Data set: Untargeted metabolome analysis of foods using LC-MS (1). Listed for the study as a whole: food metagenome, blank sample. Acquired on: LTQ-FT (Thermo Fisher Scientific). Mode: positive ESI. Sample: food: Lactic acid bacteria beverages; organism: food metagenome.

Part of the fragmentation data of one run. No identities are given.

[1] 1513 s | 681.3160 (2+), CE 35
**dominant (over 50%)** 573.387 / 558.476
**intermediate (15 to 50%)** 663.380 / 519.414
**minor (up to 15%)** 591.246 / 564.410 / 549.180 / 555.260 / 540.314 / 317.444 / 654.603 / 582.490

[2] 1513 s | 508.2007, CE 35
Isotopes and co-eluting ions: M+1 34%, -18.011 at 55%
**dominant (over 50%)** 403.264 / 166.090
**intermediate (15 to 50%)** 375.120 / 490.412 / 480.146 / 458.888
**minor (up to 15%)** 454.681 / 325.089 / 343.268 / 462.518 / 498.762 / 489.657 / 345.686 / 487.287

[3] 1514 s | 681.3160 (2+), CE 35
**dominant (over 50%)** 573.512 / 558.556
**intermediate (15 to 50%)** 564.564 / 663.316
**minor (up to 15%)** 591.518 / 582.396 / 664.007 / 519.399 / 549.294 / 654.236

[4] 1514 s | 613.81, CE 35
**dominant (over 50%)** 596.224
**intermediate (15 to 50%)** 595.440 / 523.064 / 597.121 / 559.549 / 603.052 / 601.727 / 547.714 / 362.265 / 452.131 / 433.244 / 604.302 / 397.358
**minor (up to 15%)** 490.063

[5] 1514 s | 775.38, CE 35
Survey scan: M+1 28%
**dominant (over 50%)** 541.302 / 559.280
**intermediate (15 to 50%)** 757.373 / 523.310
**minor (up to 15%)** 581.224 / 561.321 / 496.197 / 513.313 / 693.290 / 692.024 / 490.663

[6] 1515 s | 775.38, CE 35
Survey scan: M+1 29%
**dominant (over 50%)** 559.349 / 541.228
**intermediate (15 to 50%)** 523.371
**minor (up to 15%)** 561.319 / 490.283 / 756.659 / 757.333 / 531.444 / 412.943 / 738.879 / 734.097

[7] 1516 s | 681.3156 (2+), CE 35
**dominant (over 50%)** 573.518
**intermediate (15 to 50%)** 558.492 / 564.719
**minor (up to 15%)** 663.879 / 663.241 / 591.266 / 582.967 / 582.366 / 654.355

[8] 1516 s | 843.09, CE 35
**dominant (over 50%)** 686.212 / 652.138 / 524.362
**intermediate (15 to 50%)** 366.554

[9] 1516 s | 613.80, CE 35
**dominant (over 50%)** 596.019
**intermediate (15 to 50%)** 601.579 / 596.821 / 452.286 / 533.729 / 570.392 / 604.692 / 572.552 / 504.916 / 530.462
**minor (up to 15%)** 542.400 / 433.163 / 406.471 / 605.785

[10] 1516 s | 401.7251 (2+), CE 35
**dominant (over 50%)** 559.509 / 504.351 / 244.209 / 299.220
**intermediate (15 to 50%)** 501.842
**minor (up to 15%)** 328.943 / 366.530 / 281.334 / 388.498 / 300.248 / 656.468 / 393.380 / 378.376 / 529.712

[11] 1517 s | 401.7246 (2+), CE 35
**dominant (over 50%)** 559.474 / 504.283
**intermediate (15 to 50%)** 299.244 / 244.184 / 501.645
**minor (up to 15%)** 656.456 / 392.761 / 502.734 / 560.515 / 383.182 / 384.486 / 281.350 / 556.499 / 505.218

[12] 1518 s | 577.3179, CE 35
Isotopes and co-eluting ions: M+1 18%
**dominant (over 50%)** 460.360
**intermediate (15 to 50%)** 442.113 / 424.204
**minor (up to 15%)** 505.360 / 486.012 / 541.122 / 397.190 / 371.278 / 389.292 / 406.185 / 537.565 / 478.708 / 425.055 / 487.660

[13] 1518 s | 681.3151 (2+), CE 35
**dominant (over 50%)** 573.544
**intermediate (15 to 50%)** 558.581 / 663.492 / 564.331
**minor (up to 15%)** 549.638 / 591.596 / 654.366 / 519.389 / 564.962 / 582.391

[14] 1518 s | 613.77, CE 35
**dominant (over 50%)** 596.343 / 547.820 / 601.488 / 570.975 / 595.255 / 604.161 / 559.301
**intermediate (15 to 50%)** 602.403 / 558.227 / 532.056 / 498.088 / 433.114 / 568.113 / 455.353

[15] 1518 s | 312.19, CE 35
**dominant (over 50%)** 197.071
**intermediate (15 to 50%)** 299.818 / 213.102 / 294.102
**minor (up to 15%)** 305.703 / 169.015 / 295.166 / 277.154 / 283.884

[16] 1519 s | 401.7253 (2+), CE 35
**dominant (over 50%)** 559.491 / 504.433 / 299.248 / 244.152 / 501.522
**intermediate (15 to 50%)** 392.703 / 393.449 / 603.518
**minor (up to 15%)** 502.812 / 147.135 / 378.916 / 560.488 / 528.087 / 312.282

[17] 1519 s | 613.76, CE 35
**dominant (over 50%)** 595.424 / 596.530 / 602.992
**intermediate (15 to 50%)** 534.678 / 531.689 / 554.140
**minor (up to 15%)** 267.228 / 430.471 / 506.111 / 486.881 / 506.897 / 452.354

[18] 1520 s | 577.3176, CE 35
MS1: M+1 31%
**dominant (over 50%)** 460.205 / 442.111
**intermediate (15 to 50%)** 424.242 / 559.411 / 523.153 / 541.225 / 371.055 / 432.199 / 515.365
**minor (up to 15%)** 487.076 / 397.054 / 407.224 / 406.000 / 281.983

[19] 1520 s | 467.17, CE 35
**dominant (over 50%)** 431.145
**intermediate (15 to 50%)** 413.202 / 449.094
**minor (up to 15%)** 349.072 / 457.947 / 440.138 / 454.748 / 412.468 / 388.671

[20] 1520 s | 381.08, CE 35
**dominant (over 50%)** 362.265 / 363.197
**intermediate (15 to 50%)** 195.131
**minor (up to 15%)** 364.384 / 196.071 / 369.270

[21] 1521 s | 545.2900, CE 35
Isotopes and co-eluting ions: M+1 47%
**dominant (over 50%)** 527.309
**intermediate (15 to 50%)** 331.200
**minor (up to 15%)** 230.125 / 316.267 / 215.091 / 533.459

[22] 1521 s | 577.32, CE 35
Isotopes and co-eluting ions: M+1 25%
**dominant (over 50%)** 460.289
**intermediate (15 to 50%)** 558.872 / 424.395 / 541.405 / 442.028
**minor (up to 15%)** 377.209 / 370.988 / 559.571 / 304.985 / 326.281 / 523.311 / 406.195 / 414.390

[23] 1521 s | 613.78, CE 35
**dominant (over 50%)** 604.897 / 595.895
**intermediate (15 to 50%)** 568.647 / 577.374 / 442.157 / 532.236 / 553.784 / 552.920 / 539.351 / 487.289
**minor (up to 15%)** 467.307 / 373.127 / 431.862 / 443.408

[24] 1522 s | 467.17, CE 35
**dominant (over 50%)** 431.057
**intermediate (15 to 50%)** 413.197 / 449.116
**minor (up to 15%)** 349.213 / 353.240 / 457.893 / 435.097 / 389.188 / 393.860 / 341.252 / 442.389 / 455.388

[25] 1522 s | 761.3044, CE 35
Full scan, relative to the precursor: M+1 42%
**dominant (over 50%)** 515.284 / 743.402 / 545.267
**intermediate (15 to 50%)** 725.240 / 752.003
**minor (up to 15%)** 343.204 / 481.970 / 589.967 / 313.220 / 527.244 / 581.111 / 599.257 / 680.074 / 727.285

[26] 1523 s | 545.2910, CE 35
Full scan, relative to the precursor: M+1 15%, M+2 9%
**dominant (over 50%)** 527.291
**intermediate (15 to 50%)** 331.242
**minor (up to 15%)** 316.218 / 215.226 / 230.077 / 535.803

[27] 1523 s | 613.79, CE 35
**dominant (over 50%)** 596.482 / 541.120 / 601.351 / 575.763 / 536.334 / 521.993 / 452.238
**intermediate (15 to 50%)** 568.575 / 595.503 / 558.825 / 534.120 / 533.119 / 419.296 / 530.382

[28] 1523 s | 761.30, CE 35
**dominant (over 50%)** 743.260 / 545.316
**intermediate (15 to 50%)** 515.158
**minor (up to 15%)** 725.125 / 523.070 / 677.645 / 313.209 / 527.172 / 343.238

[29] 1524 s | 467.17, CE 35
**dominant (over 50%)** 431.218
**intermediate (15 to 50%)** 413.155 / 449.167 / 349.139
**minor (up to 15%)** 407.120 / 353.242 / 421.441 / 454.556

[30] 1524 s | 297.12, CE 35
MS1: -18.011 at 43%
**dominant (over 50%)** 278.994
**intermediate (15 to 50%)** 243.053 / 261.023 / 250.919
**minor (up to 15%)** 225.034 / 288.188 / 206.973 / 269.087 / 158.919 / 237.031 / 253.047

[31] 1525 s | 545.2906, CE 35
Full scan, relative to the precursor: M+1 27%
**dominant (over 50%)** 527.330
**intermediate (15 to 50%)** 331.302
**minor (up to 15%)** 316.164 / 230.133 / 215.155

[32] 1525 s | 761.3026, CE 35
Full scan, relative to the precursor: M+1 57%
**dominant (over 50%)** 743.241 / 515.209
**intermediate (15 to 50%)** 545.201 / 589.776
**minor (up to 15%)** 527.410 / 297.160 / 740.810 / 701.484 / 313.116 / 504.893 / 523.572 / 493.392 / 419.064

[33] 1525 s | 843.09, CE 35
**dominant (over 50%)** 677.067
**intermediate (15 to 50%)** 744.298 / 325.401 / 644.256 / 753.074

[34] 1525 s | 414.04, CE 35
**dominant (over 50%)** 324.041 / 396.176
**minor (up to 15%)** 365.962 / 403.369 / 294.147 / 397.274 / 381.256 / 405.197 / 391.394 / 382.199 / 354.259 / 298.088 / 361.755 / 368.252

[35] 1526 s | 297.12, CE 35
**dominant (over 50%)** 279.033 / 243.077
**intermediate (15 to 50%)** 260.909 / 225.017 / 251.092
**minor (up to 15%)** 288.101 / 237.108 / 159.129 / 281.177

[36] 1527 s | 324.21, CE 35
**dominant (over 50%)** 268.176

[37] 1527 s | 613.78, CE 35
**dominant (over 50%)** 601.395 / 596.260 / 585.966
**intermediate (15 to 50%)** 541.740 / 605.042 / 568.410 / 523.651 / 505.315 / 452.208 / 481.364
**minor (up to 15%)** 572.773 / 531.510 / 535.007 / 596.887

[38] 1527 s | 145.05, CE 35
**dominant (over 50%)** 126.885
**intermediate (15 to 50%)** 98.999

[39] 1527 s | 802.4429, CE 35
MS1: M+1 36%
**dominant (over 50%)** 504.424 / 559.496
**intermediate (15 to 50%)** 244.236 / 603.481 / 785.523 / 505.352
**minor (up to 15%)** 560.547 / 786.565 / 244.998 / 541.397 / 397.291 / 407.188 / 579.315 / 298.895

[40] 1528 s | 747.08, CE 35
**dominant (over 50%)** 698.498
**intermediate (15 to 50%)** 737.977 / 655.937 / 642.699
**minor (up to 15%)** 649.397 / 519.504

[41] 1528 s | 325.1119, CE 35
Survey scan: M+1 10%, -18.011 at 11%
**dominant (over 50%)** 268.149
**intermediate (15 to 50%)** 269.255
**minor (up to 15%)** 289.029 / 307.083

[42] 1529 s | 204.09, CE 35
**dominant (over 50%)** 168.030 / 143.962 / 186.090 / 113.908
**intermediate (15 to 50%)** 125.944 / 137.979 / 156.022
**minor (up to 15%)** 95.898 / 145.015 / 149.896 / 186.966 / 126.929 / 163.023 / 162.110

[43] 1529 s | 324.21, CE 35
**dominant (over 50%)** 268.230

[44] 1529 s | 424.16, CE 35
**dominant (over 50%)** 375.266
**minor (up to 15%)** 404.223 / 376.031 / 411.089 / 412.397 / 415.129 / 406.501 / 349.856

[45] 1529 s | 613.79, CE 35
**dominant (over 50%)** 596.424 / 531.156
**intermediate (15 to 50%)** 553.762 / 541.735 / 525.817 / 590.024 / 449.382 / 532.326 / 602.160 / 601.075 / 604.079 / 577.080 / 539.576
**minor (up to 15%)** 523.116

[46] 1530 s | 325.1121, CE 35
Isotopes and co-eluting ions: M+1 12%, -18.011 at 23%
**dominant (over 50%)** 268.134
**intermediate (15 to 50%)** 269.171
**minor (up to 15%)** 289.102 / 306.968

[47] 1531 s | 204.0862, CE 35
**dominant (over 50%)** 167.940 / 113.972 / 144.004
**intermediate (15 to 50%)** 186.001 / 125.948 / 138.016 / 155.993
**minor (up to 15%)** 95.993 / 144.945 / 149.918 / 83.975 / 186.986 / 127.029 / 162.957

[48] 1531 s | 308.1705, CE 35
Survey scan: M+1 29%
**dominant (over 50%)** 195.058
**minor (up to 15%)** 167.052 / 291.276

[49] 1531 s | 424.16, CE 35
**dominant (over 50%)** 375.334
**intermediate (15 to 50%)** 404.416
**minor (up to 15%)** 366.280 / 357.780 / 415.141 / 406.082 / 401.205

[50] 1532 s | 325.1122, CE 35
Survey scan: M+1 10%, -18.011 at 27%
**dominant (over 50%)** 269.176 / 288.980
**intermediate (15 to 50%)** 268.143 / 307.218
**minor (up to 15%)** 271.089 / 228.277 / 258.755 / 244.071 / 261.250 / 277.125 / 144.850 / 246.979

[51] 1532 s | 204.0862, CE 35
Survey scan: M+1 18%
**dominant (over 50%)** 167.912 / 186.019 / 143.929 / 113.968
**intermediate (15 to 50%)** 125.976 / 138.008 / 156.002
**minor (up to 15%)** 95.878 / 187.008 / 145.022 / 127.020 / 150.011 / 162.079 / 163.008

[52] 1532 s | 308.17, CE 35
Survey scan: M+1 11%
**dominant (over 50%)** 195.069
**minor (up to 15%)** 291.255 / 167.084 / 301.841

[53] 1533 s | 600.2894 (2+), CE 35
**dominant (over 50%)** 477.324 / 492.400
**intermediate (15 to 50%)** 582.455
**minor (up to 15%)** 493.055 / 501.524 / 510.381 / 559.807 / 529.536 / 483.425 / 875.441 / 519.212 / 555.031 / 546.448 / 552.338

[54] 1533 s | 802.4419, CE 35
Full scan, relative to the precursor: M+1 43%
**dominant (over 50%)** 504.287 / 559.342
**intermediate (15 to 50%)** 244.160 / 603.392 / 785.388
**minor (up to 15%)** 786.617 / 656.606 / 784.328 / 541.225 / 704.489 / 459.463 / 426.501 / 586.493 / 757.678

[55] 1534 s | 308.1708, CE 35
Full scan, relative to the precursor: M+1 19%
**dominant (over 50%)** 195.025
**minor (up to 15%)** 290.206 / 291.262

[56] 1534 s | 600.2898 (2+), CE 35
**dominant (over 50%)** 492.352 / 477.309
**intermediate (15 to 50%)** 582.173 / 510.389 / 483.357
**minor (up to 15%)** 573.594 / 438.355 / 590.684 / 558.336 / 875.710 / 591.549 / 501.424

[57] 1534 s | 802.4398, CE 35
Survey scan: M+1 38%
**dominant (over 50%)** 559.485 / 504.310
**intermediate (15 to 50%)** 244.129 / 541.409 / 603.458 / 785.573 / 675.055 / 704.683 / 756.355
**minor (up to 15%)** 784.430 / 736.910 / 609.141 / 774.432 / 753.214

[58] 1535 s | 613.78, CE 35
**dominant (over 50%)** 604.328 / 570.451 / 531.711 / 490.753
**intermediate (15 to 50%)** 601.503 / 579.922 / 506.404 / 452.475 / 532.438 / 580.692 / 483.126 / 559.097 / 530.911 / 553.783

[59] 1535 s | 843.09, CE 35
**dominant (over 50%)** 392.748 / 311.472

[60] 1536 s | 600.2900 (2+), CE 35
**dominant (over 50%)** 492.356
**intermediate (15 to 50%)** 477.376 / 582.365 / 573.313
**minor (up to 15%)** 483.504 / 510.478 / 438.362 / 468.380 / 564.359 / 450.387

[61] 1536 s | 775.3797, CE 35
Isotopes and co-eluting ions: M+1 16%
**dominant (over 50%)** 559.360 / 541.360
**intermediate (15 to 50%)** 561.445 / 757.380 / 531.368
**minor (up to 15%)** 523.442 / 739.348 / 756.285 / 513.506 / 452.071 / 490.252 / 710.748 / 711.627

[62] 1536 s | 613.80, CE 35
**dominant (over 50%)** 595.852
**intermediate (15 to 50%)** 570.632 / 486.356 / 490.711 / 601.147
**minor (up to 15%)** 548.251 / 542.463 / 596.529 / 586.877 / 555.307 / 423.405 / 377.452 / 605.033 / 511.930

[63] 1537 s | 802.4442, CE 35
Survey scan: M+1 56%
**dominant (over 50%)** 559.343 / 785.474
**intermediate (15 to 50%)** 767.562 / 460.438 / 686.161 / 504.314 / 637.431 / 244.215
**minor (up to 15%)** 780.803 / 560.030 / 655.817 / 387.679 / 784.277 / 396.467

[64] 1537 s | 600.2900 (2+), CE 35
**dominant (over 50%)** 492.469 / 477.411
**intermediate (15 to 50%)** 582.340 / 483.394
**minor (up to 15%)** 573.293 / 468.637 / 501.458 / 558.407 / 438.663 / 510.711 / 583.107 / 478.183 / 591.330 / 519.473

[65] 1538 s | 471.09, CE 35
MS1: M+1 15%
**dominant (over 50%)** 452.256 / 390.142 / 380.468 / 453.285
**intermediate (15 to 50%)** 422.088 / 438.061 / 462.419 / 345.054 / 458.474 / 406.293 / 346.097 / 307.981 / 409.452
**minor (up to 15%)** 308.949

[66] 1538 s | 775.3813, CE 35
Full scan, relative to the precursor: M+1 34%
**dominant (over 50%)** 559.268 / 541.311
**intermediate (15 to 50%)** 561.377
**minor (up to 15%)** 531.418 / 757.461 / 711.409 / 523.472 / 738.660 / 756.541 / 726.307 / 739.534 / 490.354

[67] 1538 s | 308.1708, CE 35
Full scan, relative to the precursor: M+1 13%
**dominant (over 50%)** 195.085 / 196.033
**minor (up to 15%)** 291.213 / 167.111 / 238.093 / 290.249 / 166.136

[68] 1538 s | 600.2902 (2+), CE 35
**dominant (over 50%)** 492.515 / 477.462
**intermediate (15 to 50%)** 582.368 / 573.546
**minor (up to 15%)** 510.499 / 558.742 / 583.104 / 483.266 / 591.192 / 501.424 / 519.523 / 438.244

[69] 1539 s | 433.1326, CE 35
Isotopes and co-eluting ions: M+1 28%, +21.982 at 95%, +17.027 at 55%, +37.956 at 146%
**dominant (over 50%)** 270.863 / 396.934
**intermediate (15 to 50%)** 424.112 / 420.385 / 415.078
**minor (up to 15%)** 421.126 / 418.308 / 337.008 / 414.238 / 340.942 / 352.815 / 306.365 / 424.980 / 307.222

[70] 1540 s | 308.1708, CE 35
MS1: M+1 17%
**dominant (over 50%)** 195.036 / 196.133
**minor (up to 15%)** 291.309 / 167.057 / 166.025

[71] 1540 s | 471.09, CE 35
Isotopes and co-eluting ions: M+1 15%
**dominant (over 50%)** 452.306
**intermediate (15 to 50%)** 421.994 / 453.321 / 458.484 / 462.490 / 309.182
**minor (up to 15%)** 461.392 / 404.062 / 380.313 / 413.321 / 379.373 / 440.756 / 435.183 / 424.408

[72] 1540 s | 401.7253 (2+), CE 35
**dominant (over 50%)** 559.389 / 504.391 / 299.216
**intermediate (15 to 50%)** 244.114
**minor (up to 15%)** 656.465 / 392.939 / 603.356 / 387.633 / 384.316

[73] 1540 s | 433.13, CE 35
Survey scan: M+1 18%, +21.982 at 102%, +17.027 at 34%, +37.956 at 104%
**dominant (over 50%)** 271.025 / 396.944
**intermediate (15 to 50%)** 420.710 / 424.393
**minor (up to 15%)** 268.097 / 361.254 / 407.355 / 357.364 / 126.954 / 414.185 / 304.779 / 415.128 / 372.924 / 373.875

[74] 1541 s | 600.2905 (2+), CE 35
**dominant (over 50%)** 492.526 / 477.481
**intermediate (15 to 50%)** 582.506 / 573.375 / 558.538
**minor (up to 15%)** 564.531 / 573.984 / 510.336 / 591.326 / 483.514 / 501.447 / 438.370

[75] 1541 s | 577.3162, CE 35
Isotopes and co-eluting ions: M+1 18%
**dominant (over 50%)** 460.307
**intermediate (15 to 50%)** 442.164 / 559.319 / 541.311 / 424.320
**minor (up to 15%)** 371.087 / 523.283 / 389.254 / 567.798 / 547.309 / 397.122

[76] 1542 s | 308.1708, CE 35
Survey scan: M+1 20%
**dominant (over 50%)** 195.043
**intermediate (15 to 50%)** 196.170
**minor (up to 15%)** 167.061 / 291.167 / 166.024

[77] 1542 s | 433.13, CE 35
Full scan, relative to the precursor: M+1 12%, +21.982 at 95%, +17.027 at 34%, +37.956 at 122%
**dominant (over 50%)** 271.016 / 397.007
**intermediate (15 to 50%)** 420.743 / 414.710 / 336.740 / 415.429
**minor (up to 15%)** 423.440 / 361.291 / 288.695 / 352.063 / 413.138 / 424.162 / 399.977 / 388.349

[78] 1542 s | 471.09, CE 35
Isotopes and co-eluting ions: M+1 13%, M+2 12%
**dominant (over 50%)** 452.262
**intermediate (15 to 50%)** 453.319 / 462.058 / 309.132
**minor (up to 15%)** 422.452 / 442.259 / 421.820 / 458.710 / 434.324 / 443.218 / 408.259 / 353.824 / 435.459 / 439.016

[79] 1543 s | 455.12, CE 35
**dominant (over 50%)** 293.098
**intermediate (15 to 50%)** 329.188
**minor (up to 15%)** 275.147 / 426.924 / 445.731 / 442.289 / 328.267 / 294.177 / 436.227

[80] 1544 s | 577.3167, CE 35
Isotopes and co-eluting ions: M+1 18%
**dominant (over 50%)** 460.162 / 442.127
**intermediate (15 to 50%)** 559.349 / 424.250 / 371.253
**minor (up to 15%)** 541.329 / 432.428 / 517.176 / 527.610 / 523.353 / 397.287 / 567.099 / 414.381 / 341.306

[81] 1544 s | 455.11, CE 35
**dominant (over 50%)** 293.057
**intermediate (15 to 50%)** 329.206 / 275.144
**minor (up to 15%)** 427.360 / 442.433 / 328.270 / 436.312

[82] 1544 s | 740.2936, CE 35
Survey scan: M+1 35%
**dominant (over 50%)** 673.250 / 693.104 / 722.160
**intermediate (15 to 50%)** 704.112 / 687.735 / 426.144 / 568.639
**minor (up to 15%)** 683.656

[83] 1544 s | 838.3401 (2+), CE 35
**dominant (over 50%)** 811.214 / 1658.720 / 937.365 / 980.373 / 763.483 / 1466.384
**intermediate (15 to 50%)** 1075.417 / 746.996 / 1348.158 / 1511.180 / 819.537 / 455.916 / 1635.227 / 826.104

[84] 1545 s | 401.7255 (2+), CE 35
**dominant (over 50%)** 559.407 / 504.315 / 299.294
**intermediate (15 to 50%)** 244.165
**minor (up to 15%)** 656.438 / 393.169 / 383.168 / 281.279

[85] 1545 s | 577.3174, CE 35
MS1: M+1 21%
**dominant (over 50%)** 460.294 / 442.252
**intermediate (15 to 50%)** 424.281 / 559.364 / 541.376
**minor (up to 15%)** 371.096 / 523.252 / 432.370 / 558.493 / 549.581 / 389.203

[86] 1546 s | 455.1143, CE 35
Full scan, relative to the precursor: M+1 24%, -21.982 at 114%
**dominant (over 50%)** 293.188
**intermediate (15 to 50%)** 329.259 / 275.165
**minor (up to 15%)** 328.403 / 427.258 / 436.176 / 368.096 / 240.279

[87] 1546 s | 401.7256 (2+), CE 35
**dominant (over 50%)** 504.262 / 559.464 / 299.208 / 244.130
**minor (up to 15%)** 656.548 / 393.085 / 603.433 / 384.155 / 281.402 / 360.785 / 366.071 / 378.358 / 505.446 / 355.529

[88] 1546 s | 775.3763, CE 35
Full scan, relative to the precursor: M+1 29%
**dominant (over 50%)** 541.328 / 559.323
**intermediate (15 to 50%)** 757.536
**minor (up to 15%)** 286.079 / 755.861 / 324.354 / 522.956 / 561.221 / 490.392 / 660.013 / 523.609 / 505.418 / 677.047 / 657.108

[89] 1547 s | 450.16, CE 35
**dominant (over 50%)** 441.658 / 431.520 / 432.498
**intermediate (15 to 50%)** 437.958 / 443.739 / 288.204 / 271.106 / 396.307 / 375.861 / 241.114 / 399.043 / 442.349
**minor (up to 15%)** 435.060 / 414.135

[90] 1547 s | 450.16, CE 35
**dominant (over 50%)** 440.973 / 432.705 / 441.667 / 431.934
**intermediate (15 to 50%)** 438.319 / 423.800 / 396.315 / 425.218 / 288.106 / 407.840 / 442.665
**minor (up to 15%)** 363.192 / 235.235 / 387.808

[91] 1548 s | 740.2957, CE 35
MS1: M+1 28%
**dominant (over 50%)** 632.490 / 649.952 / 673.317
**intermediate (15 to 50%)** 722.215 / 308.131 / 590.934 / 680.072
